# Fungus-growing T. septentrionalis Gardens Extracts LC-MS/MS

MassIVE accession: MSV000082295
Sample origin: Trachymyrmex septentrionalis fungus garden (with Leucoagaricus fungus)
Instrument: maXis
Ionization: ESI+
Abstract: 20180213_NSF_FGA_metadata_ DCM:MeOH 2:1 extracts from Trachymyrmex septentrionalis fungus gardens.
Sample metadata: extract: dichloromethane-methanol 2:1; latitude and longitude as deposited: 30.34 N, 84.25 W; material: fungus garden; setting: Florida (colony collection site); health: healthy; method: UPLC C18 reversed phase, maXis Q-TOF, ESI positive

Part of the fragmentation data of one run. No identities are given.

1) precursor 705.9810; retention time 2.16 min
325.8023 86
389.1740 111
517.9468 154
518.0214 102
520.0082 111
531.0447 87
531.7230 126
562.0041 130
582.0308 136
602.0146 581
603.0379 180
622.0245 117
643.9421 120
644.0067 561
677.9825 83
685.9950 195
697.9797 102
705.9832 999

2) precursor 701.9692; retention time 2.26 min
167.9923 81
286.9497 88
352.9034 122
407.4978 88
467.0712 74
496.7246 97
497.7777 99
498.7919 88
553.0169 119
582.0121 78
594.7919 75
602.0221 232
602.6043 100
637.9976 100
643.9258 102
644.0119 999
645.0308 124
646.0184 91

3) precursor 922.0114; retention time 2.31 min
254.9217 80
254.9823 72
302.9533 99
469.7316 80
582.0309 116
601.0774 131
622.0400 94
644.0081 146
676.8847 89
706.9803 76
711.9223 88
718.0117 91
722.8489 68
733.0465 66
755.1627 100
843.8464 77
866.8801 80
922.0095 999

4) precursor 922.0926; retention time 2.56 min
212.1472 52
218.0717 50
230.9357 44
301.0750 999
302.0771 146
303.0797 73
324.0655 66
545.8434 41
566.9339 37
569.0835 53
602.0245 92
608.7960 54
619.3194 34
643.1692 50
644.0141 46
659.9709 40
803.0079 34
805.9758 37

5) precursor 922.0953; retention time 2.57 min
226.0291 62
247.8918 43
301.0720 999
301.9319 48
302.0768 121
323.0501 72
324.0525 51
343.0979 51
414.9832 51
460.8542 39
556.9353 54
622.0300 77
679.1260 47
706.9910 38
716.7965 54
724.8630 63
802.9134 37
876.9055 38

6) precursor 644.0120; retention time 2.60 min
119.9994 86
156.9457 61
259.9582 74
285.0714 83
371.7969 77
373.9619 119
413.8623 73
414.9631 73
415.9406 66
455.9899 98
554.0139 70
558.0182 91
562.0170 96
602.0222 494
603.0697 64
639.9879 66
641.0212 70
644.0114 999

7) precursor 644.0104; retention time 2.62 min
160.9543 91
247.9654 78
268.8491 77
313.0231 96
393.9775 82
394.9596 141
455.9905 159
523.0071 84
579.9352 113
582.0148 208
599.9500 107
601.9144 78
602.0219 999
603.0319 197
618.9879 89
619.9569 91
639.9753 72
644.0097 893

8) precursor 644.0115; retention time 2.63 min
212.9083 142
310.9855 199
353.0207 139
393.9625 150
397.0740 146
455.9835 228
459.9529 170
518.0135 199
538.0111 157
539.9913 142
540.0333 137
558.0148 137
582.0161 170
602.0251 999
603.0288 250
604.0377 142
639.9570 183
644.0120 862

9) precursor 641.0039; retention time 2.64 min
282.1797 46
359.0016 46
392.8935 51
404.0355 46
407.7734 56
458.9791 70
517.9970 91
540.0180 103
541.0212 46
561.3523 55
595.9628 47
598.2131 41
599.0732 41
602.0250 999
603.0223 122
617.9752 41
619.9281 41
641.0085 255

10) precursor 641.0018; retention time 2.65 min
100.9712 58
310.9935 48
315.0740 51
410.1286 65
432.9046 49
440.7239 50
455.9821 50
459.2111 59
460.9900 71
503.7920 54
539.0667 65
562.0107 69
599.1010 67
602.0247 999
603.0174 80
630.9885 65
631.4947 60
641.0069 58

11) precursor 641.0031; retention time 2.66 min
302.7448 62
378.0479 60
456.0051 52
463.1608 65
477.9792 69
505.0981 54
518.0787 51
522.4509 57
540.0074 55
562.0305 106
582.0045 87
601.8528 54
601.9327 57
602.0229 999
602.1143 60
603.0239 149
603.0648 67
641.0008 377

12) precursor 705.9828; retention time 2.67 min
249.8903 160
408.1045 168
434.7238 123
436.0497 129
455.9836 144
466.2966 135
539.9999 140
582.0044 166
602.0243 570
603.0453 148
621.9860 191
637.9968 164
644.0154 999
645.0133 285
646.0195 248
657.9887 142
677.9799 150
705.9786 716

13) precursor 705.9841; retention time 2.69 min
96.0756 154
144.9901 110
240.1110 163
383.9886 103
424.9422 135
436.0052 122
455.9849 97
477.9869 97
553.7398 101
582.0073 164
601.9722 116
602.0224 261
622.0345 113
643.9539 111
644.0129 565
645.0136 306
685.9374 132
705.9760 999

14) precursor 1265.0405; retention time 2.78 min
107.9644 124
140.0538 80
319.1596 78
337.1102 60
351.1206 71
365.1448 111
579.8390 65
604.7171 90
618.8864 91
642.0867 71
644.0049 999
644.8957 107
645.0093 173
940.8831 65
1044.4434 141
1079.5177 67
1139.2710 66
1146.0988 78

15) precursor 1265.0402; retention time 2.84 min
195.0977 108
610.9169 126
622.0282 76
623.8951 55
644.0114 999
645.0160 364
646.9692 66
652.9871 66
653.7162 119
941.0527 97
986.5809 66
1040.2341 74
1053.2765 95
1088.3651 66
1095.7151 56
1124.8268 70
1144.1002 69
1204.8944 64

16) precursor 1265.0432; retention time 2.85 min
252.9385 103
253.1447 118
361.0094 132
464.7328 101
524.7741 91
584.7273 112
608.6396 105
622.0248 192
627.8040 112
643.9501 391
644.0114 999
645.0198 196
724.9108 105
844.3672 132
848.1429 190
872.7503 99
944.2178 110
1159.5973 112

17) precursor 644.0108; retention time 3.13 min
268.1153 88
319.9951 121
324.8484 83
351.9575 93
436.9798 124
452.0547 91
455.9833 163
519.9977 95
540.0560 101
540.9820 85
582.0218 234
583.1490 90
599.8933 130
602.0205 999
603.0238 156
637.9672 123
639.9081 98
644.0099 804

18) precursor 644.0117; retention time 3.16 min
149.0474 83
246.9220 62
260.9326 64
272.0065 67
345.1162 83
393.9708 122
434.0282 111
434.9944 69
453.1367 67
518.0031 68
518.0461 107
535.1131 69
540.0058 95
602.0205 999
603.0250 185
620.9505 103
637.9638 95
639.9645 151

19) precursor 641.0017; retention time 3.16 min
186.9663 59
285.0113 71
286.9437 52
338.9997 55
393.9838 54
454.1474 56
517.9780 61
540.0089 93
562.0060 55
564.0199 83
601.9749 90
602.0258 999
603.0183 155
605.9875 56
621.1629 55
635.9587 52
637.9890 69
640.9958 94

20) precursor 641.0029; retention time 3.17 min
300.9799 42
310.9955 52
324.9587 60
338.8512 40
415.0625 42
431.0979 42
478.8422 46
487.7933 64
521.1394 39
523.0873 42
540.0624 39
551.3527 51
582.0177 72
602.0244 999
603.0283 214
604.0342 58
639.4022 49
640.9991 136

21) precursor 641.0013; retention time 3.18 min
188.0058 59
224.8961 51
301.0048 57
319.9927 78
391.9635 75
393.9713 58
397.8575 52
397.9377 87
477.9882 72
531.1718 62
540.0196 49
562.0046 57
582.0094 104
602.0203 999
603.0192 224
620.8259 64
621.2922 51
641.0068 158

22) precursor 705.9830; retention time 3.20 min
158.9147 207
193.0494 138
234.8717 127
298.8914 123
323.2259 130
360.8613 140
393.9778 123
409.0803 120
448.7477 134
573.9535 239
582.0106 132
602.0218 462
613.5576 127
644.0074 999
645.0029 305
650.0773 121
658.0095 145
705.9780 954

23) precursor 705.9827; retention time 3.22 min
112.9859 124
294.9960 177
305.8789 115
336.9915 135
337.1584 120
386.8751 157
435.8399 147
510.5638 107
561.0135 154
581.0956 107
598.4732 114
601.9736 115
602.0375 234
639.9741 114
644.0082 999
645.0128 287
685.9673 117
686.9365 109

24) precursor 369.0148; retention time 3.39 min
173.0902 562
174.1322 814
195.9608 562
215.1537 923
229.9213 705
247.9234 789
254.8875 487
258.1844 546
284.2974 865
289.9918 697
290.9856 999
294.9132 940
313.2028 697
339.3797 285
346.2012 537
365.9240 730
367.1282 227
367.2378 504

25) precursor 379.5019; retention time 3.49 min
133.9232 134
156.1335 250
162.9818 127
166.0838 127
171.0949 125
177.1260 187
183.1476 999
184.1415 102
215.1384 127
227.0665 131
233.0788 165
287.9522 112
291.1005 98
313.1945 97
334.2090 95
336.0486 166
341.1679 185
343.2007 79

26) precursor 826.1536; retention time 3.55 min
178.1199 109
205.1298 999
206.1398 152
394.8243 150
416.9630 129
460.6517 142
460.8422 80
512.6638 94
530.6797 112
540.0096 166
623.0306 247
630.7662 109
645.7327 101
674.7335 135
684.5583 125
782.0307 144
784.1534 170
793.2742 82

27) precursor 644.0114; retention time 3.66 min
189.0001 146
274.9911 157
280.9908 144
320.1006 214
365.0155 195
374.0343 140
398.0822 174
452.0222 199
453.7663 171
459.7781 140
522.6874 210
534.0980 195
539.9955 243
560.0134 233
582.0099 193
602.0201 999
637.9763 150
644.0115 808

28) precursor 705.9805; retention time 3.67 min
208.8761 87
316.8557 148
374.0993 112
479.1198 103
497.9507 97
506.9401 102
582.0438 108
587.9824 112
589.0859 128
602.0274 158
622.0157 173
622.0562 170
643.9448 122
644.0122 999
644.9607 113
685.9665 137
687.9956 132
705.9852 380

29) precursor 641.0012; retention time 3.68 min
191.1086 74
193.0799 91
249.0010 62
269.9296 55
302.8536 85
325.1461 76
340.9579 66
373.9529 68
382.2521 62
411.9000 59
422.0024 65
456.4691 64
484.9712 72
525.3580 86
540.0123 160
602.0220 999
603.0198 68
604.0327 76

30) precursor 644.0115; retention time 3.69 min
200.1470 120
247.9329 153
290.9768 156
307.0793 185
310.9884 106
339.1139 111
470.0599 134
478.1284 113
518.0287 109
540.0026 174
543.0097 168
562.0292 114
602.0223 999
602.1827 114
603.0320 282
619.9578 225
639.9742 267
644.0156 916

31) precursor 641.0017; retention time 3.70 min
271.0429 117
309.9832 131
338.9901 155
339.9955 131
373.9618 163
469.1296 110
520.0013 100
539.9993 145
540.0369 180
569.2365 105
579.2557 117
582.0294 163
595.2723 99
601.9656 222
602.0201 999
603.9703 108
604.0272 120
621.0140 129

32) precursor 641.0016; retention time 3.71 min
235.1296 69
290.9179 84
310.9895 156
341.0575 94
402.9070 105
413.9868 84
446.8893 78
455.9827 161
476.7168 73
482.9781 98
522.0291 72
522.2071 75
532.7983 130
595.3522 92
602.0220 999
603.0236 385
631.5363 87
640.9969 183

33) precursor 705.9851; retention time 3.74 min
234.8337 103
257.0649 117
299.0076 106
309.9507 117
406.2114 108
407.3031 125
437.2518 102
463.2004 111
521.2216 106
558.1454 115
621.9832 132
641.0098 135
644.0019 999
645.0080 150
645.9999 99
667.0649 88
685.9893 165
705.9803 519

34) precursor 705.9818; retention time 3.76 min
155.1023 139
173.2176 107
229.8261 124
230.9058 117
251.0822 99
292.9428 117
342.8282 136
567.1510 107
582.0102 145
586.9713 112
602.0258 300
622.0321 196
628.1074 115
637.9133 118
644.0188 999
644.9996 184
646.0555 128
705.9922 136

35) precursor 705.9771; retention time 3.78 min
179.0173 104
185.0686 150
207.0380 100
279.1649 95
311.0432 83
329.0612 113
455.0972 124
570.0856 122
592.9030 90
602.0259 319
603.0253 85
608.9561 85
618.4368 167
644.0187 999
644.1592 102
645.0229 147
645.7748 102
703.2169 100

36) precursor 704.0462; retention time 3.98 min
181.0456 116
281.0794 133
281.9725 97
405.1974 127
417.1024 157
524.0365 83
527.1399 86
540.0142 97
553.9667 92
555.3825 142
568.7883 81
582.0356 144
594.1501 115
602.0198 335
603.0200 105
644.0125 999
645.0293 75
646.0276 99

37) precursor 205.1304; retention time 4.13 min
97.0128 124
109.0135 131
133.1003 131
159.0907 90
185.0411 886
186.0479 999
187.0533 43
188.0542 153
195.0840 114
203.0537 102

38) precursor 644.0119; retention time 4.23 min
120.9793 158
187.9273 170
191.0103 148
229.9376 142
257.9393 154
314.9428 144
333.9520 164
541.0250 150
542.0001 214
548.7631 142
602.0323 999
603.0309 208
604.0138 162
605.5441 216
622.0212 285
624.2726 166
639.9720 150
644.0187 740

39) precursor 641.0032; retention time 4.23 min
127.0631 116
238.9463 161
309.9546 97
366.9309 120
369.1752 138
416.9615 98
462.2775 141
477.9767 98
501.9452 128
529.5057 100
529.9924 133
540.0009 154
559.1462 103
578.3591 100
578.9260 158
587.2442 163
602.0334 999
603.1796 100

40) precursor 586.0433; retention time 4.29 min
125.9879 195
192.9208 124
270.0009 224
274.8767 138
281.1950 102
290.9236 191
351.0018 109
391.9848 129
405.0983 142
420.2715 95
427.1703 127
456.2444 111
456.9446 233
475.9661 160
484.3023 107
558.0115 999
562.2219 180
584.3156 111

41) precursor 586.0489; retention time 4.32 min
180.9343 108
199.0443 83
209.1149 96
220.1209 96
245.9433 90
285.0330 107
292.0544 104
324.0784 79
336.9510 105
381.0856 82
393.9678 103
456.0385 78
463.2210 77
498.2224 98
543.3392 99
551.2006 90
558.0204 999
586.0479 137

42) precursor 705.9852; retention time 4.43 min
233.8655 160
239.0242 122
269.1415 112
271.0649 112
291.0941 120
346.8268 136
365.2567 127
429.7004 112
454.8393 168
485.1487 127
515.0339 131
601.9989 140
613.8073 155
622.0247 157
642.9139 129
644.0096 999
645.0345 118
705.9922 201

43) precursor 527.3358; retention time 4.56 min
140.0673 128
157.0976 62
172.0598 116
181.0551 55
229.0369 157
259.0224 185
317.8571 59
342.9595 185
369.0981 143
373.2815 177
413.2624 146
428.9148 120
447.1194 114
497.2484 77
504.1346 80
527.3329 999

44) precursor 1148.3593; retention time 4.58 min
149.0592 40
432.9982 30
462.9205 38
484.9607 35
495.8470 40
525.2781 35
527.2702 39
527.3352 999
528.3419 285
529.3422 83
532.6768 29
615.2073 28
644.0090 154
644.0542 92
807.2860 29
854.6626 26
1031.4847 27
1081.3506 26

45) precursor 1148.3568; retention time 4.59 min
290.2157 56
425.0959 53
525.3069 73
527.3311 999
528.3329 131
529.3515 68
545.3398 58
568.3404 53
622.0435 66
644.0003 234
650.5570 52
653.1318 58
800.1199 81
984.8297 84
991.1101 71
992.5572 65
999.1448 74
1085.2386 61

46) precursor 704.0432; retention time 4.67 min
113.0496 139
119.0765 188
129.0719 237
139.1138 148
212.8279 144
261.0398 210
269.0927 188
273.0132 133
293.1953 148
310.8409 163
562.1404 135
573.3333 106
602.0094 225
603.0089 122
644.0079 999
666.0104 115
678.0337 135
687.2837 128

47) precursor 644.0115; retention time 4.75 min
199.0979 110
227.0113 142
231.1562 111
248.9861 140
267.9525 161
271.1725 131
330.0438 118
372.9970 97
413.1219 107
454.0080 129
462.4471 97
510.0298 131
560.2627 110
562.0114 197
583.0581 100
602.0281 579
603.0244 236
644.0059 999

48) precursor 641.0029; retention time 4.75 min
120.9784 249
142.9750 230
144.0969 199
236.0583 162
313.2152 202
339.1145 223
373.9574 197
409.1874 150
461.4063 176
484.9632 152
541.1957 216
543.2875 183
602.0266 999
603.0238 462
604.3002 148
622.0532 171
632.1655 145
641.0057 363

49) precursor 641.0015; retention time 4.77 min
160.9250 114
223.0353 120
285.1093 134
292.9999 126
319.9471 99
430.7738 104
435.9866 122
468.9985 147
518.0103 126
531.2074 102
538.0450 128
539.0734 125
559.1721 134
602.0237 999
603.0303 105
604.0271 122
622.0652 110
641.0034 399

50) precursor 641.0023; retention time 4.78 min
166.9393 197
290.1387 147
311.1921 137
365.9676 141
443.2363 125
449.2346 135
455.3232 145
485.8402 143
503.2366 127
516.9824 129
534.9922 172
540.0020 120
541.9884 123
574.9979 122
582.7526 147
583.1534 127
602.0178 999
603.0143 175

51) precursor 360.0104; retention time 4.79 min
107.0844 91
124.0057 116
147.1014 86
162.1287 999
163.1297 75
163.1565 43
202.0548 85
232.0786 35
238.9415 79
243.1418 98
247.1180 106
250.9264 86
258.1633 84
273.0688 89
282.1654 143
283.1709 79
301.1918 69

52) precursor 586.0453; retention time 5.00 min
95.0513 197
206.9266 195
241.1535 135
269.0784 152
292.7798 159
302.0622 190
346.8252 205
412.9428 152
413.9894 142
434.9690 135
472.6807 140
475.9955 159
493.9995 150
541.2081 174
547.0246 157
558.0111 999
559.0185 165
560.0146 186

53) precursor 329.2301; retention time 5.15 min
177.0663 79
223.0964 164
228.9536 122
229.0733 153
275.1964 124
278.1832 233
295.0982 131
311.2055 92
326.2154 99
327.1642 45
329.2264 999

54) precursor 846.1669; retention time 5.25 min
169.0250 54
219.0483 66
225.1490 141
249.0184 45
261.1175 65
308.0212 52
339.1017 50
344.0205 49
446.9105 50
489.7766 56
561.1470 61
622.0241 58
622.5978 47
631.0347 45
644.0119 999
645.0132 109
687.1569 47
735.3280 46

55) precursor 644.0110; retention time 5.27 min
213.1328 175
226.0316 129
229.1210 150
269.9701 150
362.0456 133
399.9727 128
405.0838 146
446.9077 140
463.1458 140
497.3066 195
539.9651 157
601.3637 146
602.0540 354
603.0370 295
604.0160 135
619.9622 133
639.9886 211
644.0037 999

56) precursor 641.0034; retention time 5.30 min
170.8673 84
206.9593 109
207.0769 104
231.1578 109
341.2259 93
369.1296 136
377.1970 101
398.1781 101
485.9785 81
500.0082 109
510.6910 112
523.3313 104
558.8973 106
580.2333 88
582.0172 185
602.0292 999
603.0018 93
603.0542 199

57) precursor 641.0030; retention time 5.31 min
188.8697 128
227.0732 183
313.2810 153
325.0676 132
353.1794 135
382.9337 151
411.2630 126
426.1120 135
439.3659 151
455.9826 130
457.9819 116
461.0383 114
472.1787 114
483.1021 128
539.0268 155
595.1299 126
602.0149 999
603.0289 119

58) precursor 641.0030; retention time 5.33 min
225.1597 188
279.1741 154
279.2176 225
313.1476 154
320.9893 262
410.1751 176
420.9086 171
423.8011 265
443.1453 216
480.1870 225
520.0010 162
541.0291 228
600.1763 174
602.0380 999
603.0293 216
614.2427 168
622.3698 242
638.3137 199

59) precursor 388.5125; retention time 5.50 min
116.1184 753
147.1172 333
165.0884 675
170.8448 736
180.9988 359
202.1111 999
214.8750 596
304.1300 543
313.1049 526
329.1394 482
347.0378 254

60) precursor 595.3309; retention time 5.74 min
163.1497 57
202.0928 62
273.0997 96
317.1432 830
318.1477 300
335.1515 999
336.1515 253
353.1288 64
353.1607 136
353.1907 72
371.1625 103
409.1107 86
438.1355 67
453.2320 59
475.0761 53
484.2007 60
504.0201 63
595.3307 145

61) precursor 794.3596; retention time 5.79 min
185.0212 492
203.1015 354
204.1374 395
270.0190 374
292.2164 748
293.2020 569
417.2264 441
431.9461 359
540.0031 436
554.3101 436
667.0374 451
676.3238 446
679.1409 364
711.9363 835
713.9136 436
718.4768 410
734.3293 999
753.2235 374

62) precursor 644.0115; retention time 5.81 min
100.9866 145
200.1049 178
204.9757 141
233.1276 137
315.6812 139
347.1872 170
397.9631 127
414.9919 163
485.2854 123
493.9290 166
512.9084 214
518.0020 180
538.0070 133
582.0099 170
602.0209 636
639.9694 274
641.9908 139
644.0073 999

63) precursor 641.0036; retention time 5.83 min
136.0777 181
192.1757 141
207.1024 156
237.0527 208
281.9729 206
287.1888 177
343.9117 122
368.1786 149
373.0590 137
425.4775 133
441.3565 135
469.9238 198
582.0186 128
583.3745 227
592.0579 189
602.0246 999
603.0277 282
640.9960 431

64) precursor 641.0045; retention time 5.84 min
159.0189 313
173.1289 350
248.9688 336
266.1880 223
290.0074 213
459.0060 243
460.1265 346
468.0197 290
473.1529 183
522.9921 223
523.8895 326
560.0430 220
561.0001 293
581.2055 196
595.8900 206
602.0291 999
603.0344 300
641.0120 500

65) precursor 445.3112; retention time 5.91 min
131.0339 93
135.1148 79
156.9852 94
161.0924 85
170.8975 112
172.9811 98
173.0911 88
175.0044 82
176.9156 86
227.1537 93
233.1261 75
235.0753 100
282.8048 99
296.0146 85
313.2083 80
324.2235 85
337.2477 72
445.3132 999

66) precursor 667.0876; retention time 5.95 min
107.0833 24
335.1861 16
399.7670 14
415.9744 17
455.9822 13
475.9883 22
477.9836 14
496.3616 15
540.0002 122
540.0883 13
544.9778 13
558.0008 16
576.4560 12
622.0253 999
622.1898 17
622.9578 14
623.0330 227
624.0280 31

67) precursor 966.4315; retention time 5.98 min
188.1485 74
192.1384 132
217.9607 108
243.0009 90
252.8878 76
294.8456 83
344.2337 154
345.2514 86
348.2096 113
463.4680 97
503.8759 91
529.2735 79
539.4882 74
870.3941 98
906.3857 161
906.4214 99
907.4016 81
966.4389 999

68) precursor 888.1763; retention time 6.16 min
177.1350 135
185.0971 67
267.1570 999
267.2228 94
268.1544 80
309.2230 110
385.1197 78
529.4403 73
550.0467 67
564.7575 65
570.0395 111
644.0080 525
645.0029 65
679.1330 71
696.3766 70
752.8947 94
756.9895 68
788.9897 105

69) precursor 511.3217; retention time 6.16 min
161.0216 78
163.0697 67
164.0785 111
179.0046 101
211.1014 77
217.1502 72
257.1046 65
261.0859 81
267.1561 999
268.1598 75
307.1216 69
332.8097 114
348.8996 104
389.0112 67
392.2016 84
443.0242 82
445.2408 68
463.0169 79

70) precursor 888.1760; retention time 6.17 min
174.0203 166
184.0672 209
185.0786 124
259.1354 148
267.1570 999
289.1203 166
299.0343 133
339.2944 148
384.0983 181
421.0302 127
453.1524 139
561.0629 112
622.0519 240
644.0169 512
645.0139 209
677.4991 177
678.0789 122
830.3505 122

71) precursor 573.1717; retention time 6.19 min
147.0801 75
149.1330 26
179.0802 60
211.1463 83
219.1814 56
234.0802 109
243.1552 37
281.9460 83
327.1794 67
345.0650 33
370.1922 64
385.0042 100
415.0073 42
434.9509 54
493.3533 32
498.1670 39
515.3066 62
573.1738 999

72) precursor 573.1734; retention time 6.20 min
125.0500 147
149.0169 147
232.9185 157
237.1117 164
304.0812 128
324.0010 108
395.1769 159
396.2865 187
400.9930 140
406.0137 159
416.9881 181
425.9902 123
452.0377 159
486.0579 119
490.0114 121
526.2244 225
570.4379 111
573.1752 999

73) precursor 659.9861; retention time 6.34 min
132.0364 108
143.0819 104
229.0252 62
323.1446 65
333.6576 80
336.1532 72
340.1199 96
365.1343 999
366.1465 293
418.6896 80
480.2545 103
484.0182 73
507.1810 71
544.5552 70
576.2245 78
595.0933 80
641.0360 93
641.4890 70

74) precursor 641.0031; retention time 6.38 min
301.1777 206
328.9032 256
337.1028 228
348.1198 356
432.9737 178
437.1003 220
455.9848 171
496.2915 203
503.1673 185
516.9863 192
540.0244 178
573.8974 195
581.0061 217
602.0228 999
603.0405 174
607.7432 270
638.3683 199
639.3245 185
